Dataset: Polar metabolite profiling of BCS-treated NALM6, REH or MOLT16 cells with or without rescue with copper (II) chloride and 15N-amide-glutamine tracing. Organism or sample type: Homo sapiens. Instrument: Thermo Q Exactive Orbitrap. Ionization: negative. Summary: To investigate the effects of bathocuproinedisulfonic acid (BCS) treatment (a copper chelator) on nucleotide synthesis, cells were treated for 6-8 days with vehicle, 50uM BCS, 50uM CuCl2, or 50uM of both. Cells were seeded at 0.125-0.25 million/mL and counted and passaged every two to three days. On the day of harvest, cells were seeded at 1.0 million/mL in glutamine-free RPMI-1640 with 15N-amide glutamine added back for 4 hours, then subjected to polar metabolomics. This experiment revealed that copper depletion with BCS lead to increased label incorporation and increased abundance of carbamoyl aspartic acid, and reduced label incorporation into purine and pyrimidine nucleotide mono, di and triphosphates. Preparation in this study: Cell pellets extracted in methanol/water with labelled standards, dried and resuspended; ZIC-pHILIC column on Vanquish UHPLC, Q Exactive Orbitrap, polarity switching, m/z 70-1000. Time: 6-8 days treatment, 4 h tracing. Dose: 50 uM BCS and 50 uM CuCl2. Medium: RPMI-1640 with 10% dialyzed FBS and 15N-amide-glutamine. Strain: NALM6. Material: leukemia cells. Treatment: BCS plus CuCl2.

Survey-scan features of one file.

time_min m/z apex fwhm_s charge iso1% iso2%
19.60 840.701 5.4e5 7 - - -
19.60 946.665 2.8e5 9 - - -
19.60 99.009 2.7e5 13 - - -
19.60 567.802 2.6e5 8 1 9 -
19.60 701.750 2.3e5 7 1 22 -
19.60 754.732 2.0e5 7 - - -
19.60 587.799 2.0e5 7 1 21 -
19.60 807.715 1.7e5 6 - - -
19.62 681.754 3.2e5 6 1 20 -
19.63 408.856 7.8e5 8 1 9 -
19.63 355.874 5.9e5 9 - - -
19.63 628.772 5.1e5 9 1 20 7
19.63 375.870 4.8e5 10 - - -
19.63 734.736 3.7e5 7 - - -
19.63 648.768 2.3e5 6 1 21 -
19.65 257.982 1.4e6 4 1 13 21
19.65 306.986 1.2e6 5 1 13 9
19.65 456.835 8.7e5 10 1 5 -
19.65 522.807 5.4e5 9 1 8 10
19.65 416.948 5.1e5 4 - - -
19.65 456.941 2.4e5 5 1 15 -
19.65 426.938 1.9e5 6 - - -
19.65 416.843 1.9e6 9 1 6 5
19.65 350.871 1.9e6 11 1 4 7
19.65 562.800 3.4e5 9 1 9 10
19.65 750.710 3.0e5 6 - - -
19.65 856.674 2.5e5 9 - - -
19.65 636.759 2.2e5 6 1 28 -
19.65 284.899 2.1e5 12 - - -
19.65 962.639 1.9e5 7 - - -
19.65 742.721 1.8e5 7 - - -
19.65 709.737 1.8e5 6 - - -
19.65 689.741 1.7e5 6 1 38 -
19.65 656.755 1.7e5 6 1 27 -
19.67 644.746 3.9e5 6 1 16 12
19.67 578.774 2.0e5 8 - - -
19.68 310.878 2.6e6 12 1 4 6
19.68 363.861 3.0e5 8 1 23 -
19.68 246.905 2.8e5 14 - - -
19.68 432.922 2.6e5 5 - - -
19.68 872.649 2.5e5 6 - - -
19.68 383.857 2.3e5 8 1 17 -
19.68 766.684 2.0e5 8 - - -
19.70 472.809 5.5e5 9 1 5 17
19.70 538.781 4.1e5 8 1 7 13
19.70 424.830 3.4e5 7 1 32 -
19.70 371.847 2.0e5 6 1 24 -
19.70 432.817 1.1e6 9 1 8 11
19.70 660.720 2.6e5 7 1 27 19
19.70 888.622 1.8e5 6 - - -
19.72 554.755 3.6e5 8 1 11 20
19.73 178.935 2.7e6 18 - - -
19.73 366.845 1.2e6 11 1 4 12
19.73 488.783 4.6e5 9 1 5 27
19.73 676.693 2.2e5 7 1 38 22
19.73 180.934 2.1e5 20 - - -
19.73 440.804 1.9e5 7 - - -
19.75 326.852 2.0e6 12 1 4 14
19.75 257.982 5.1e5 3 - - -
19.75 448.791 9.3e5 9 1 10 22
19.75 692.668 1.9e5 9 1 34 35
19.77 504.757 3.6e5 13 - - -
19.78 570.729 3.1e5 9 1 8 27
19.80 118.959 6.3e5 9 - - -
19.90 257.982 1.1e6 3 1 11 19
19.90 306.986 6.8e5 6 - - -
19.90 432.922 2.9e5 5 - - -
19.97 257.982 4.8e5 3 - - -
